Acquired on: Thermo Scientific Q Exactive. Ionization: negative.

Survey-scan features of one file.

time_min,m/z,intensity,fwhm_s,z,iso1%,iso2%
4.44,230.103,4.5e4,11,-,-,-
4.44,110.036,4.4e4,151,-,-,-
4.44,477.270,4.2e4,6,-,-,-
4.44,319.140,4.0e4,10,-,-,-
4.44,127.007,4.0e4,11,-,-,-
4.44,281.098,3.8e4,12,-,-,-
4.44,165.067,3.8e4,16,-,-,-
4.44,393.213,3.8e4,14,-,-,-
4.44,329.161,3.8e4,13,-,-,-
4.44,437.239,3.7e4,9,-,-,-
4.44,156.067,3.6e4,83,-,-,-
4.44,287.150,3.6e4,29,-,-,-
4.44,331.140,3.6e4,13,-,-,-
4.44,221.155,3.5e4,15,-,-,-
4.44,359.171,3.5e4,12,-,-,-
4.44,152.919,3.2e4,5,-,-,-
4.45,138.988,3.0e5,39,-,-,-
4.45,185.082,2.2e5,148,-,-,-
4.45,215.051,1.2e5,10,-,-,-
4.45,317.160,9.6e4,17,-,-,-
4.45,95.025,8.9e4,152,-,-,-
4.45,233.155,8.8e4,181,-,-,-
4.45,275.150,7.6e4,12,-,-,-
4.45,361.187,6.6e4,9,-,-,-
4.45,347.171,6.5e4,15,-,-,-
4.45,139.015,5.9e4,26,-,-,-
4.45,150.921,5.8e4,8,-,-,-
4.45,315.145,5.5e4,14,-,-,-
4.45,419.229,5.3e4,9,-,-,-
4.45,212.060,4.9e4,13,-,-,-
4.45,153.092,4.9e4,16,-,-,-
4.45,222.096,4.8e4,15,-,-,-
4.45,195.077,4.5e4,22,-,-,-
4.45,201.049,4.3e4,10,-,-,-
4.45,403.234,4.2e4,9,-,-,-
4.45,357.192,4.2e4,10,-,-,-
4.45,153.056,4.2e4,151,-,-,-
4.45,387.203,4.1e4,10,-,-,-
4.45,139.051,4.0e4,16,-,-,-
4.45,183.037,3.7e4,14,-,-,-
4.45,224.166,3.6e4,11,-,-,-
4.45,303.181,3.4e4,8,-,-,-
4.45,225.113,3.4e4,17,-,-,-
4.45,231.124,3.4e4,40,-,-,-
4.45,195.103,3.3e4,12,-,-,-
4.46,123.057,1.2e5,98,-,-,-
4.46,233.103,1.1e5,37,-,-,-
4.46,111.045,9.1e4,21,-,-,-
4.46,335.171,8.5e4,13,-,-,-
4.46,219.087,8.4e4,15,-,-,-
4.46,299.150,6.9e4,10,-,-,-
4.46,161.885,5.6e4,11,-,-,-
4.46,426.198,5.5e4,17,-,-,-
4.46,379.197,5.2e4,12,-,-,-
4.46,391.197,4.8e4,14,-,-,-
4.46,368.156,4.7e4,14,-,-,-
4.46,109.030,4.1e4,21,-,-,-
4.46,319.176,3.9e4,10,-,-,-
4.46,254.107,3.8e4,9,-,-,-
4.46,110.976,3.5e4,9,-,-,-
4.46,80.965,3.4e4,14,-,-,-
4.46,283.155,3.4e4,10,-,-,-
4.46,163.988,3.3e4,81,-,-,-
4.46,301.129,3.3e4,13,-,-,-
4.47,122.061,5.3e4,26,-,-,-
4.48,200.023,3.5e4,15,-,-,-
4.49,114.936,1.9e5,10,-,-,-
4.49,120.018,4.3e4,14,-,-,-
4.49,123.989,3.5e4,48,-,-,-
4.49,146.908,3.5e5,59,-,-,-
4.49,148.906,1.6e5,10,-,-,-
4.49,155.083,4.3e4,26,-,-,-
4.49,125.036,3.7e4,34,-,-,-
4.49,246.003,3.3e4,70,-,-,-
4.53,182.921,1.2e5,9,-,-,-
4.53,120.987,3.4e4,5,-,-,-
4.57,116.112,1.7e5,6,-,-,-
4.58,141.070,3.0e5,5,-,-,-
4.58,114.936,1.7e5,2,-,-,-
4.58,179.919,4.4e4,49,-,-,-
4.60,140.963,3.0e5,9,-,-,-
4.60,123.963,1.7e5,7,-,-,-
4.60,116.032,1.4e5,4,-,-,-
4.60,254.982,1.2e5,34,-,-,-
4.60,105.961,5.5e4,173,-,-,-
4.63,114.936,1.6e5,8,-,-,-
4.63,525.665,5.8e4,16,2,56,-
4.63,311.975,4.6e4,48,-,-,-
4.64,141.071,3.0e5,7,-,-,-
4.64,124.052,2.0e5,7,-,-,-
4.64,288.014,7.2e4,49,-,-,-
4.64,514.672,3.6e4,16,-,-,-
4.66,148.906,1.3e5,14,-,-,-
4.67,83.050,3.2e4,8,-,-,-
4.68,140.964,2.8e5,16,-,-,-
4.70,182.921,1.6e5,11,-,-,-
4.70,302.155,4.0e4,12,-,-,-
4.71,120.979,4.1e4,4,-,-,-
4.72,79.957,3.3e5,7,-,-,-
4.72,222.135,3.2e5,8,1,8,-
4.72,160.935,2.2e5,59,-,-,-
4.72,123.963,1.4e5,4,-,-,-
4.72,116.032,9.8e4,4,-,-,-
4.72,501.665,3.7e4,17,-,-,-
4.73,140.963,3.1e5,3,-,-,-
4.75,128.072,3.2e4,40,-,-,-
4.76,141.071,3.0e5,3,-,-,-
4.76,182.921,1.5e5,4,-,-,-
4.76,310.091,1.4e5,14,-,-,-
4.76,116.112,7.8e4,10,-,-,-
4.76,513.665,4.2e4,9,-,-,-
4.77,124.052,1.3e5,4,-,-,-
4.78,146.046,6.6e4,26,-,-,-
4.79,182.921,1.6e5,6,-,-,-
4.82,114.936,1.5e5,10,-,-,-
4.82,103.025,3.7e4,22,-,-,-
4.82,168.013,3.2e4,35,-,-,-
4.86,140.964,1.1e5,3,-,-,-
4.86,185.156,5.7e4,7,-,-,-
4.86,248.196,4.7e4,11,-,-,-
4.88,204.970,5.1e4,16,-,-,-
4.92,182.922,1.8e5,11,-,-,-
4.92,246.056,6.3e4,26,-,-,-
4.92,247.946,5.6e4,7,-,-,-
4.93,184.919,8.1e4,63,-,-,-
4.96,105.955,6.3e4,27,-,-,-
4.98,204.970,4.8e4,4,-,-,-
4.99,114.936,1.5e5,4,-,-,-
4.99,261.067,6.9e4,23,-,-,-
4.99,91.031,4.1e4,12,-,-,-
4.99,121.072,3.6e4,49,-,-,-
5.04,98.949,3.5e5,2,-,-,-
5.06,182.921,1.6e5,4,-,-,-
5.06,274.068,4.8e4,30,-,-,-
5.07,141.071,2.5e5,7,-,-,-
5.07,203.930,3.3e4,37,-,-,-
5.08,294.179,3.5e4,14,-,-,-
5.09,212.068,4.5e4,30,-,-,-
5.09,299.069,3.7e4,29,-,-,-
5.10,171.958,2.3e5,64,-,-,-
5.10,148.906,1.3e5,15,-,-,-
5.10,173.956,9.8e4,43,-,-,-
5.10,215.838,3.6e4,14,-,-,-
5.10,249.069,3.5e4,21,-,-,-
5.11,157.872,1.9e5,63,-,-,-
5.11,250.076,1.2e5,31,-,-,-
5.11,185.157,9.3e4,18,-,-,-
5.11,248.197,6.1e4,22,-,-,-
5.11,352.046,4.1e4,33,-,-,-
5.12,182.921,1.7e5,4,-,-,-
5.12,75.000,1.0e5,20,-,-,-
5.12,213.150,7.9e4,52,-,-,-
5.12,166.062,6.3e4,26,-,-,-
5.12,92.063,3.6e4,21,-,-,-
5.13,247.068,2.7e5,32,-,-,-
5.13,89.043,1.8e5,29,-,-,-
5.13,327.100,1.5e5,27,-,-,-
5.13,242.052,8.8e4,30,-,-,-
5.13,156.027,6.5e4,28,-,-,-
5.13,87.027,5.1e4,20,-,-,-
5.14,136.052,3.6e5,31,-,-,-
5.14,371.160,3.2e5,25,-,-,-
5.14,211.073,2.6e5,28,-,-,-
5.14,114.936,2.5e5,7,-,-,-
5.14,158.939,2.4e5,64,-,-,-
5.14,157.871,1.1e5,63,-,-,-
5.14,245.103,9.1e4,24,-,-,-
5.14,373.125,9.0e4,11,-,-,-
5.14,275.114,6.5e4,17,-,-,-
5.14,285.001,5.1e4,15,-,-,-
5.14,239.077,4.4e4,26,-,-,-
5.14,212.835,3.9e4,25,-,-,-
5.14,205.051,3.5e4,26,-,-,-
5.14,104.035,3.5e4,29,-,-,-
5.14,315.181,3.3e4,33,-,-,-
5.14,227.092,3.2e4,26,-,-,-
5.15,90.019,3.3e5,30,-,-,-
5.15,138.860,1.4e5,29,-,-,-
5.15,210.076,6.3e4,26,-,-,-
5.15,199.134,5.2e4,62,-,-,-
5.16,159.939,7.8e4,53,-,-,-
5.16,288.054,5.0e4,27,-,-,-
5.16,331.097,4.1e4,19,-,-,-
5.16,83.050,3.9e4,3,-,-,-
5.16,351.166,3.3e4,17,-,-,-
5.16,193.062,3.2e4,26,-,-,-
5.16,112.923,3.2e4,44,-,-,-
5.17,378.142,2.5e5,9,-,-,-
5.17,154.062,2.3e5,30,-,-,-
5.17,242.176,1.9e5,9,1,15,-
5.17,565.229,1.7e5,11,-,-,-
5.17,179.056,1.3e5,27,-,-,-
5.17,244.094,1.3e5,24,-,-,-
5.17,173.082,1.0e5,27,-,-,-
5.17,381.150,8.6e4,9,-,-,-
5.17,267.079,8.0e4,30,-,-,-
5.17,377.146,7.9e4,9,-,-,-
5.17,377.130,6.3e4,22,-,-,-
5.17,248.198,5.9e4,6,-,-,-
5.17,475.133,5.8e4,26,-,-,-
5.17,247.102,5.1e4,24,-,-,-
5.17,219.037,4.7e4,12,-,-,-
5.17,564.233,4.3e4,10,-,-,-
5.17,365.181,4.0e4,13,-,-,-
5.17,84.022,3.8e4,39,-,-,-
5.17,229.144,3.7e4,26,-,-,-
5.18,220.049,2.2e5,10,-,-,-
5.18,289.050,2.0e5,27,-,-,-
5.18,118.970,1.4e5,11,-,-,-
5.18,175.061,1.2e5,49,-,-,-
5.18,100.031,1.0e5,26,-,-,-
5.18,161.045,1.0e5,19,-,-,-
5.18,195.077,9.7e4,6,-,-,-
5.18,253.086,7.5e4,14,-,-,-
5.18,72.993,6.0e4,42,-,-,-
5.18,192.958,5.7e4,9,-,-,-
5.18,91.031,5.5e4,17,-,-,-
5.18,182.066,4.8e4,29,-,-,-
5.18,195.811,4.4e4,10,-,-,-
5.18,376.135,4.2e4,12,-,-,-
5.18,160.842,4.1e4,12,-,-,-
5.18,213.113,3.5e4,44,-,-,-
5.18,122.045,3.4e4,18,-,-,-
5.19,231.087,1.3e5,29,-,-,-
5.19,113.025,1.1e5,97,-,-,-
5.19,134.036,3.9e4,32,-,-,-
5.19,148.052,3.7e4,23,-,-,-
5.19,227.129,3.3e4,18,-,-,-
5.20,136.862,1.7e5,70,-,-,-
5.20,143.023,1.6e5,33,-,-,-
5.20,88.004,1.2e5,26,-,-,-
5.20,183.060,9.3e4,29,-,-,-
5.20,131.045,8.5e4,30,-,-,-
5.20,191.092,5.8e4,30,-,-,-
5.20,349.187,5.2e4,14,-,-,-
5.20,77.015,4.6e4,24,-,-,-
5.20,416.142,4.4e4,26,-,-,-
5.20,409.103,4.2e4,29,-,-,-
5.20,108.030,3.8e4,18,-,-,-
5.20,73.020,3.7e4,26,-,-,-
5.20,115.004,3.4e4,8,-,-,-
5.20,349.082,3.2e4,30,-,-,-
5.21,114.936,2.7e5,7,-,-,-
5.21,134.867,1.1e5,6,-,-,-
5.21,222.046,6.6e4,8,-,-,-
5.21,215.033,5.7e4,11,-,-,-
5.21,183.069,4.7e4,15,-,-,-
5.21,203.030,3.3e4,23,-,-,-
5.21,100.023,3.2e4,12,-,-,-
5.22,140.964,3.4e5,13,-,-,-
5.22,251.071,1.0e5,29,-,-,-
5.22,117.038,6.0e4,25,-,-,-
5.22,267.999,5.7e4,15,-,-,-
5.22,221.800,5.5e4,17,-,-,-
5.22,243.082,5.3e4,30,-,-,-
5.22,223.798,4.8e4,24,-,-,-
5.22,485.634,4.0e4,5,-,-,-
5.22,216.099,3.9e4,8,-,-,-
5.22,214.833,3.6e4,25,-,-,-
5.22,76.039,3.5e4,23,-,-,-
5.23,197.808,4.9e4,16,-,-,-
5.23,225.027,3.7e4,34,-,-,-
5.24,125.018,3.9e4,14,-,-,-
5.24,144.030,3.5e4,29,-,-,-
5.25,116.935,1.5e5,29,-,-,-
5.25,83.001,7.3e4,18,-,-,-
5.25,123.858,5.7e4,18,-,-,-
5.25,133.014,3.8e4,26,-,-,-
5.25,132.819,3.4e4,30,-,-,-
5.26,103.004,3.1e5,25,-,-,-
5.26,171.103,2.7e5,181,-,-,-
5.26,96.970,1.3e5,24,-,-,-
5.26,158.082,6.3e4,26,-,-,-
5.26,125.854,4.0e4,22,-,-,-
5.26,152.047,3.7e4,39,-,-,-
5.26,134.815,3.7e4,22,-,-,-
5.28,314.946,8.7e4,28,-,-,-
5.28,173.118,3.8e4,38,-,-,-
5.29,141.071,2.9e5,4,-,-,-
5.29,83.001,6.1e4,3,-,-,-
5.30,147.030,8.8e4,27,-,-,-
5.31,114.936,2.7e5,11,-,-,-
5.31,217.108,7.0e4,16,-,-,-
5.32,92.975,1.8e5,107,-,-,-
5.32,305.023,1.3e5,39,-,-,-
5.32,145.014,6.9e4,27,-,-,-
5.32,387.026,5.1e4,27,-,-,-
5.32,141.035,3.2e4,10,-,-,-
5.33,83.049,6.8e4,29,-,-,-
5.33,123.946,5.7e4,26,-,-,-
5.33,125.945,4.0e4,23,-,-,-
5.35,116.035,1.1e5,24,-,-,-
5.36,345.016,5.1e4,29,-,-,-
5.38,137.905,4.5e4,23,-,-,-
5.38,78.959,3.2e4,24,-,-,-
5.39,83.050,3.8e4,19,-,-,-
5.39,163.908,3.7e4,25,-,-,-
5.40,203.023,1.9e5,41,-,-,-
5.40,188.056,8.7e4,24,-,-,-
5.41,202.029,8.4e4,26,1,23,-
5.42,218.006,1.7e5,28,-,-,-
5.42,224.803,1.1e5,29,-,-,-
5.42,283.029,7.9e4,24,-,-,-
5.42,263.012,7.5e4,24,-,-,-
5.42,232.975,5.7e4,26,-,-,-
5.43,246.981,1.8e5,15,-,-,-
5.43,127.997,9.3e4,25,-,-,-
5.43,159.869,7.4e4,61,-,-,-
5.43,381.009,3.5e4,23,-,-,-
5.44,174.992,2.1e5,26,-,-,-
5.44,185.082,1.9e5,29,-,-,-
5.44,148.906,1.2e5,21,-,-,-
5.44,226.801,4.8e4,29,-,-,-
5.44,83.001,4.6e4,6,-,-,-
5.44,123.858,4.4e4,5,-,-,-
5.44,198.954,4.2e4,8,-,-,-
5.45,127.001,2.0e5,97,-,-,-
5.45,204.970,9.1e4,15,-,-,-
5.46,99.926,3.1e5,12,-,-,-
5.46,143.916,2.6e5,10,-,-,-
5.46,299.006,1.4e5,24,-,-,-
5.46,181.009,9.4e4,10,-,-,-
5.46,286.974,7.4e4,12,-,-,-
5.46,215.838,4.1e4,18,-,-,-
5.46,119.947,3.3e4,22,-,-,-
5.47,202.026,1.7e5,29,-,-,-
5.47,328.984,7.9e4,16,-,-,-
5.47,105.955,6.3e4,7,-,-,-
5.47,224.023,4.1e4,29,-,-,-
5.47,100.926,3.2e4,12,-,-,-
5.48,148.906,1.3e5,3,-,-,-
5.48,256.996,4.7e4,16,-,-,-
5.48,270.942,4.5e4,10,-,-,-
5.49,143.991,2.4e5,15,-,-,-
5.50,135.030,2.4e5,13,-,-,-
5.50,131.035,2.1e5,24,-,-,-
5.50,182.922,2.0e5,23,-,-,-
5.50,137.024,1.2e5,181,-,-,-
5.50,172.958,1.1e5,144,-,-,-
5.50,262.955,8.1e4,2,-,-,-
5.50,133.051,7.8e4,29,-,-,-
5.50,101.981,4.3e4,11,-,-,-
5.50,134.916,3.6e4,23,-,-,-
5.50,142.996,3.5e4,13,-,-,-
5.51,234.976,2.1e5,31,-,-,-
5.51,165.040,1.1e5,11,-,-,-
5.51,144.067,7.0e4,22,-,-,-
5.51,94.972,6.6e4,80,-,-,-
5.51,145.087,6.0e4,104,-,-,-
5.52,251.097,3.5e5,2,-,-,-
5.52,156.912,1.4e5,3,-,-,-
5.52,236.971,8.7e4,35,-,-,-
5.52,82.041,8.2e4,30,-,-,-
5.52,278.929,5.6e4,2,-,-,-
5.52,244.113,4.7e4,6,-,-,-
5.52,158.910,4.2e4,6,-,-,-
5.53,103.957,3.1e5,3,-,-,-
5.53,168.067,1.1e5,2,-,-,-
5.53,224.165,1.1e5,3,-,-,-
5.53,179.918,7.9e4,3,-,-,-
5.53,220.996,6.3e4,30,-,-,-
5.53,158.911,5.2e4,2,-,-,-
5.53,112.923,4.4e4,2,-,-,-
5.53,118.030,3.9e4,22,-,-,-
5.53,87.020,3.9e4,21,-,-,-
5.53,139.051,3.2e4,8,-,-,-
5.54,143.970,3.4e5,2,-,-,-
5.54,113.061,3.3e5,2,-,-,-
5.54,180.957,2.1e5,3,-,-,-
5.54,363.202,1.7e5,2,-,-,-
5.54,264.094,1.3e5,2,-,-,-
5.54,437.239,1.2e5,2,-,-,-
5.54,265.075,1.1e5,3,-,-,-
5.54,105.955,1.1e5,4,-,-,-
5.54,379.197,1.1e5,2,-,-,-
5.54,333.156,1.0e5,3,-,-,-
5.54,519.347,1.0e5,3,-,-,-
5.54,305.160,1.0e5,2,-,-,-
5.54,317.160,1.0e5,2,-,-,-
5.54,460.330,9.6e4,3,-,-,-
5.54,215.051,9.5e4,3,-,-,-
5.54,421.244,9.3e4,3,-,-,-
5.54,391.197,8.8e4,2,-,-,-
5.54,241.108,8.6e4,3,-,-,-
5.54,375.203,8.1e4,3,-,-,-
5.54,361.187,8.0e4,3,-,-,-
5.54,419.229,7.7e4,2,-,-,-
5.54,347.171,6.9e4,3,-,-,-
5.54,477.270,6.6e4,2,-,-,-
5.54,495.281,6.6e4,2,-,-,-
5.54,331.176,6.5e4,2,-,-,-
5.54,137.061,6.5e4,2,-,-,-
5.54,357.192,6.2e4,3,-,-,-
5.54,95.050,5.7e4,3,-,-,-
5.54,130.059,5.4e4,38,-,-,-
5.54,299.150,5.4e4,5,-,-,-
5.54,345.192,4.9e4,2,-,-,-
5.54,403.234,4.8e4,2,-,-,-
5.54,435.223,4.7e4,2,-,-,-
5.54,572.860,4.4e4,3,-,-,-
